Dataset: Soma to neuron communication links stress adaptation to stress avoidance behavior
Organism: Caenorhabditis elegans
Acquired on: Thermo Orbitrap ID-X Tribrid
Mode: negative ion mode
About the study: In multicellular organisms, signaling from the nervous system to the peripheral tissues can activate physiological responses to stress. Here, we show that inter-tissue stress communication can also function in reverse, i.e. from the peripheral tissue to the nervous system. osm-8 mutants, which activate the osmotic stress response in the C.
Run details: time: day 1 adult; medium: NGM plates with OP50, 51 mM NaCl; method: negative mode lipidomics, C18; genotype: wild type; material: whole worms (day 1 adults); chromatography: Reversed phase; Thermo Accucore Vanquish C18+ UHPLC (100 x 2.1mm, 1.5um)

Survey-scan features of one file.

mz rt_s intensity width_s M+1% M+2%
571.3849 295 1.7e5 12 - -
285.0979 295 1.7e5 17 - -
303.1448 295 1.4e5 174 - -
343.2122 295 1.4e5 445 - -
403.1604 295 1.1e5 17 - -
399.2383 295 1.0e5 96 - -
509.2602 295 8.6e4 14 - -
551.4677 295 7.9e4 52 - -
437.3996 295 7.9e4 44 - -
525.3795 295 6.0e4 9 - -
846.5489 297 8.1e4 20 - -
429.2855 297 8.0e4 15 - -
854.5173 297 7.2e4 21 - -
454.3979 297 7.0e4 43 - -
272.1220 297 6.5e4 139 - -
443.3009 297 6.2e4 18 - -
302.1323 297 6.1e4 17 - -
585.4861 298 2.9e5 6 - -
510.2285 298 2.0e5 8 - -
491.3584 298 1.8e5 6 - -
890.5752 298 1.7e5 12 - -
349.1500 298 1.6e5 15 - -
463.2182 298 1.3e5 14 - -
461.2025 298 1.2e5 38 - -
313.2018 298 1.2e5 15 - -
379.2252 298 1.1e5 9 - -
369.1550 298 1.1e5 12 - -
874.5800 298 1.1e5 17 - -
318.1637 298 9.8e4 24 - -
301.0930 298 9.7e4 21 - -
815.4898 298 8.9e4 23 - -
467.4102 298 8.3e4 26 - -
347.2070 298 7.7e4 20 - -
349.1864 298 6.8e4 9 - -
479.2493 298 6.7e4 20 - -
567.4627 298 6.1e4 18 - -
409.2954 298 5.3e4 26 - -
445.2543 300 2.8e5 9 - -
399.3111 300 2.1e5 6 - -
343.1758 300 1.8e5 114 - -
281.2686 300 1.8e5 8 - -
281.2233 300 1.6e5 6 - -
377.2361 300 1.4e5 9 - -
762.4917 300 1.3e5 14 - -
457.2090 300 1.3e5 14 - -
772.5124 300 1.2e5 17 - -
288.2922 300 1.1e5 8 - -
309.1707 300 1.0e5 21 - -
545.2601 300 1.0e5 6 - -
366.2257 300 8.1e4 8 - -
299.2226 300 7.3e4 70 - -
353.3057 301 7.2e4 49 - -
755.4668 301 6.5e4 9 - -
754.4667 301 6.5e4 9 - -
718.4654 301 6.1e4 18 - -
920.5642 303 2.1e5 27 61 -
281.1393 303 5.8e4 75 - -
878.5536 304 1.9e5 11 - -
788.5074 304 1.7e5 15 54 -
858.5488 304 1.3e5 27 69 -
892.5327 304 8.4e4 8 70 -
341.3056 306 2.3e5 9 22 -
381.2067 306 1.1e5 14 - -
876.5388 306 5.3e4 12 - -
796.4764 307 5.9e4 17 - -
480.3456 309 3.7e5 8 25 -
866.5540 309 5.5e4 14 - -
882.5490 310 3.4e5 11 61 -
872.5647 310 2.3e5 24 43 -
834.5495 310 1.4e5 14 54 -
446.3484 312 1.7e5 8 - -
697.3592 312 1.4e5 8 46 -
902.5538 312 1.1e5 32 51 -
942.5698 312 9.4e4 26 - -
389.2670 313 2.7e5 8 - -
926.5748 313 5.4e4 11 - -
397.2228 313 5.2e4 65 - -
325.2746 315 2.8e5 8 - -
527.4312 315 1.5e5 9 - -
519.2448 315 1.2e5 23 - -
879.5573 315 1.1e5 11 - -
919.5520 315 1.0e5 9 - -
510.3796 315 9.9e4 6 - -
842.5169 315 8.3e4 12 - -
297.2797 316 1.9e5 65 24 -
501.2337 316 6.8e4 29 - -
559.4575 318 1.6e5 8 - -
433.2544 318 1.2e5 8 - -
367.0885 318 6.7e4 14 - -
541.4106 318 5.8e4 14 - -
453.3582 318 5.5e4 37 - -
305.1604 319 1.2e5 474 - -
854.5541 319 7.1e4 34 56 -
581.4786 319 5.2e4 20 - -
770.4968 321 2.1e5 11 38 -
776.5074 321 1.1e5 17 60 -
395.1918 321 6.3e4 59 - -
816.5385 321 5.9e4 72 - -
261.1706 321 5.3e4 70 - -
393.2773 322 2.8e5 8 22 36
613.5410 322 1.6e5 6 - -
403.3062 322 1.5e5 9 - -
479.3373 322 1.2e5 6 - -
894.5488 322 1.1e5 14 - -
840.5385 322 5.6e4 35 - -
641.5723 324 1.4e5 6 - -
732.4821 324 8.1e4 17 - -
443.3375 326 1.4e5 8 - -
507.2450 326 1.0e5 11 - -
510.1711 326 6.8e4 11 - -
744.4819 327 1.3e5 11 - -
870.5490 327 1.2e5 21 55 -
852.5390 327 5.5e4 8 - -
280.2362 329 5.7e4 72 - -
880.5696 330 1.9e5 12 46 -
978.5675 330 7.9e4 8 - -
760.5121 330 7.6e4 29 59 -
351.2513 332 3.8e5 8 - -
333.2798 332 2.0e5 8 - -
844.5126 332 1.3e5 12 63 -
311.1135 332 5.1e4 46 - -
495.3306 333 5.2e4 8 - -
860.5647 335 3.5e5 17 50 17
377.2669 335 2.7e5 8 - -
425.3057 335 1.3e5 11 - -
309.2797 335 1.1e5 9 - -
727.4339 335 7.2e4 6 - -
288.9979 335 6.4e4 43 - -
313.0783 336 8.0e4 14 - -
751.4777 336 7.5e4 17 69 -
912.5593 336 5.1e4 21 - -
856.5336 338 2.7e5 9 41 -
497.3478 338 5.1e4 34 - -
894.5490 339 2.0e5 9 55 -
577.2328 341 2.1e5 8 42 -
768.4812 341 1.8e5 8 40 -
511.1666 341 5.2e4 17 - -
283.2549 342 1.1e5 27 - -
920.5648 342 6.6e4 11 - -
873.5677 342 5.3e4 8 - -
437.3245 342 5.1e4 6 - -
395.3526 344 4.3e5 8 29 -
794.4968 344 3.4e5 11 51 -
732.4823 344 5.5e4 9 - -
618.4769 344 5.2e4 21 - -
802.5230 344 5.1e4 24 - -
522.3561 345 5.7e5 8 33 -
397.3682 345 2.1e5 8 28 -
842.5537 345 7.8e4 26 - -
914.5145 345 7.3e4 6 - -
786.5278 345 5.2e4 24 - -
898.5799 348 2.3e5 15 61 -
776.4862 348 1.4e5 8 - -
471.2239 348 1.0e5 21 - -
866.5541 348 8.2e4 14 - -
391.2517 348 7.1e4 6 - -
778.5011 348 6.9e4 8 - -
353.1602 348 6.1e4 70 - -
577.2862 348 5.3e4 32 - -
591.5355 350 5.5e5 6 35 -
459.2699 350 2.1e5 9 - -
579.5356 350 1.7e5 9 - -
475.3456 350 1.4e5 9 - -
569.1912 350 1.3e5 17 - -
884.5651 350 1.3e5 11 62 -
539.4676 350 7.0e4 33 - -
415.3062 350 6.2e4 49 - -
455.2283 350 5.5e4 58 - -
277.2173 350 5.5e4 20 - -
758.4969 351 2.5e5 8 42 -
509.1700 351 2.4e5 21 - -
882.5270 351 1.9e5 11 65 -
928.5547 351 8.3e4 9 - -
531.2441 351 7.4e4 12 - -
820.5125 351 7.2e4 35 56 -
355.2487 351 6.8e4 73 - -
357.2642 351 6.6e4 38 - -
545.2964 351 6.4e4 68 - -
413.2540 351 6.1e4 72 - -
274.1012 351 5.2e4 70 - -
541.4468 353 2.6e5 8 - -
810.4919 353 8.2e4 18 - -
295.2278 353 6.0e4 35 - -
555.4263 355 6.3e4 9 - -
789.4701 356 9.6e4 12 - -
874.5801 358 3.9e5 9 51 -
339.1445 358 8.2e4 356 - -
920.5651 358 8.1e4 8 - -
953.5337 359 7.2e4 6 - -
288.9979 359 6.1e4 23 - -
415.1603 359 5.9e4 9 - -
535.3121 359 5.7e4 75 - -
441.2855 359 5.5e4 15 - -
771.5001 359 5.2e4 15 - -
429.3945 361 1.3e5 6 - -
573.4731 361 7.0e4 6 - -
525.2500 362 4.2e5 9 30 -
487.4364 362 2.1e5 8 - -
506.2429 362 1.2e5 12 - -
466.4343 362 8.5e4 35 - -
427.2143 364 2.8e5 11 20 -
727.5183 364 2.5e5 11 42 -
887.5008 364 2.2e5 6 60 54
359.1522 364 2.0e5 9 - -
479.2237 364 1.9e5 11 - -
431.3374 364 1.3e5 6 - -
565.2843 364 1.1e5 12 - -
603.3207 364 8.8e4 9 - -
858.5831 364 7.2e4 15 - -
447.2403 364 6.5e4 11 - -
489.2520 364 6.1e4 8 - -
551.2706 364 6.0e4 17 - -
940.5303 365 3.7e5 9 52 22
443.2307 365 1.4e5 9 - -
589.3050 365 1.1e5 11 - -
557.2397 365 8.9e4 11 - -
311.2954 365 7.9e4 56 - -
455.3373 365 6.4e4 29 - -
575.3071 365 6.1e4 32 - -
257.2394 365 5.9e4 11 - -
439.3788 365 5.2e4 15 - -
782.4967 367 3.0e5 8 44 23
495.4412 367 1.1e5 35 - -
861.5025 367 1.1e5 14 32 -
844.5123 367 1.0e5 8 56 -
533.2601 367 7.9e4 59 - -
390.3122 367 6.3e4 119 - -
397.2955 367 6.0e4 20 - -
418.2160 367 5.3e4 70 - -
467.3738 367 5.2e4 72 - -
882.5488 368 2.4e5 9 50 -
465.4309 368 2.4e5 40 - -
815.4864 368 1.5e5 8 - -
764.4860 370 1.2e5 15 - -
818.5541 370 7.8e4 6 - -
886.5794 370 6.0e4 27 - -
746.4970 371 1.8e5 17 56 -
896.5643 371 1.5e5 11 - -
856.5695 371 1.1e5 21 61 -
866.5544 371 7.6e4 17 - -
485.2751 371 5.5e4 43 - -
427.3424 373 3.8e5 11 19 -
808.5122 373 3.7e5 18 45 14
454.3532 373 3.5e5 8 - -
880.5694 373 1.5e5 14 60 -
333.1916 373 1.2e5 81 - -
368.2414 373 9.1e4 11 - -
334.1587 373 6.5e4 53 - -
772.5123 374 5.6e5 8 40 -
317.1604 374 4.6e5 350 - -
431.2282 374 2.3e5 407 30 -
463.3455 374 2.2e5 12 - -
419.2282 374 2.0e5 820 - -
773.4390 374 1.8e5 5 - -
355.1394 374 9.0e4 52 - -
404.2003 374 8.8e4 26 - -
399.1657 374 8.4e4 233 - -
388.2052 374 7.1e4 29 - -
778.5017 374 6.4e4 27 - -
302.1322 374 6.1e4 15 - -
575.2705 374 6.0e4 33 - -
505.2287 374 5.9e4 140 - -
357.1186 374 5.7e4 20 - -
455.3738 374 5.4e4 26 - -
507.2807 374 5.4e4 61 - -
447.2697 376 4.0e5 9 25 -
329.1604 376 3.4e5 332 22 -
580.3391 376 2.4e5 6 38 -
315.1811 376 2.0e5 324 - -
379.2518 376 2.0e5 8 - -
512.2443 376 1.8e5 9 49 -
475.2542 376 1.6e5 33 - -
317.1967 376 1.6e5 196 - -
461.1440 376 1.3e5 6 - -
882.5272 376 1.3e5 9 - -
413.1813 376 1.3e5 43 - -
269.1030 376 1.2e5 47 - -
683.4753 376 1.1e5 6 - -
730.5012 376 1.1e5 6 - -
397.1863 376 1.1e5 24 - -
790.5229 376 1.1e5 18 - -
363.1657 376 1.1e5 14 - -
381.2409 376 1.1e5 8 - -
385.3106 376 9.7e4 8 - -
395.3162 376 8.7e4 18 - -
391.1605 376 7.9e4 55 - -
521.2597 376 7.4e4 15 - -
429.1762 376 7.4e4 67 - -
535.4727 376 7.1e4 12 - -
305.1239 376 7.0e4 32 - -
447.2596 376 6.9e4 129 - -
346.1584 376 6.5e4 36 - -
479.2493 376 6.3e4 20 - -
563.3069 376 5.8e4 47 - -
473.2024 376 5.7e4 91 - -
499.2548 376 5.6e4 14 - -
777.4699 376 5.4e4 23 - -
387.2747 376 5.3e4 235 - -
254.2204 376 5.2e4 36 - -
589.5172 377 4.7e5 9 31 -
283.2775 377 4.1e5 9 - -
315.1447 377 3.8e5 309 - -
375.2020 377 2.1e5 166 28 -
459.2235 377 1.7e5 33 - -
363.2020 377 1.5e5 250 - -
441.2524 377 1.5e5 6 - -
460.2237 377 1.3e5 8 - -
417.1763 377 1.2e5 11 - -
449.2388 377 1.0e5 140 - -
355.2122 377 1.0e5 21 - -
427.1972 377 9.6e4 15 - -
359.1344 377 8.7e4 11 - -
493.2286 377 8.7e4 67 - -
374.1897 377 8.4e4 65 - -
311.1134 377 8.3e4 122 - -
383.1707 377 8.0e4 215 - -
289.1655 377 8.0e4 21 - -
301.0929 377 7.1e4 15 - -
427.2696 377 6.6e4 155 - -
415.2698 377 6.1e4 26 - -
353.1965 377 5.9e4 36 - -
483.3322 377 5.9e4 163 - -
258.1061 377 5.9e4 21 - -
589.2863 377 5.8e4 61 - -
305.2482 377 5.8e4 17 - -
591.3384 377 5.8e4 218 - -
360.1741 377 5.5e4 216 - -
290.1323 377 5.2e4 24 - -
910.5801 379 3.6e5 9 50 -
301.1291 379 2.3e5 525 - -
391.2824 379 1.8e5 9 - -
473.2831 379 1.6e5 23 - -
766.5020 379 6.5e4 17 - -
295.1185 379 5.8e4 318 - -
784.4912 380 1.6e5 9 - -
876.5956 380 8.6e4 18 - -
862.5804 380 7.5e4 14 - -
729.4493 382 1.8e5 8 57 -
499.4364 382 6.5e4 6 - -
842.4957 382 6.5e4 6 - -
815.4860 383 1.2e5 6 - -
796.5125 385 4.6e5 11 47 18
369.3370 385 3.8e5 14 30 -
916.5309 385 9.9e4 9 55 -
775.5318 385 6.7e4 32 - -
886.5786 385 6.0e4 8 - -
799.4545 386 3.4e5 8 50 -
604.4615 386 1.4e5 6 - -
900.5957 386 8.9e4 8 - -
728.4865 386 5.5e4 8 - -
756.4600 388 5.1e5 8 51 12
491.3714 388 1.5e5 8 - -
754.5015 389 9.3e4 11 - -
531.2443 389 6.2e4 90 - -
561.3276 389 6.1e4 32 - -
383.3163 389 5.1e4 145 - -
536.3718 391 3.0e5 8 - -
325.3110 391 1.6e5 33 - -
355.2850 391 1.1e5 495 - -
299.2590 391 7.9e4 30 - -
478.2372 391 5.4e4 94 - -
411.3839 392 5.7e5 8 30 -
555.4629 392 1.6e5 6 - -
325.2018 392 9.3e4 213 - -
409.3318 392 6.6e4 155 - -
872.5432 394 2.4e5 12 72 25
501.3065 394 8.2e4 110 - -
529.3014 394 5.8e4 102 - -
344.1792 394 5.2e4 14 - -
587.4889 396 4.7e5 8 33 -
755.4648 396 3.8e5 8 - -
884.4859 396 2.0e5 12 57 -
896.5640 396 1.3e5 14 51 -
383.2071 396 6.4e4 369 - -
462.2422 396 6.3e4 189 - -
455.3740 396 6.1e4 8 - -
870.5278 397 4.2e5 11 51 -
491.2858 397 7.0e4 132 - -
513.3065 397 6.4e4 46 - -
867.5283 397 6.0e4 9 - -
397.2591 397 5.7e4 174 - -
300.1532 397 5.6e4 221 - -
369.2278 397 5.3e4 102 - -
358.1949 397 5.2e4 37 - -
309.2797 399 5.2e5 9 21 -
311.2953 399 1.0e5 24 - -
487.2909 399 7.4e4 655 - -
791.4857 400 1.7e5 8 36 -
774.5286 400 1.6e5 21 - -
273.9784 400 5.5e4 23 - -
966.5459 402 3.0e5 20 57 20
268.2361 402 8.1e4 366 - -
887.5189 402 7.4e4 18 - -
272.1219 402 6.7e4 158 - -
799.4542 403 2.0e5 6 - -
441.3581 403 1.2e5 11 - -
910.5806 405 6.5e4 8 - -
844.5696 406 1.6e5 8 44 -
845.5060 406 7.3e4 6 - -
928.5679 406 5.6e4 6 - -
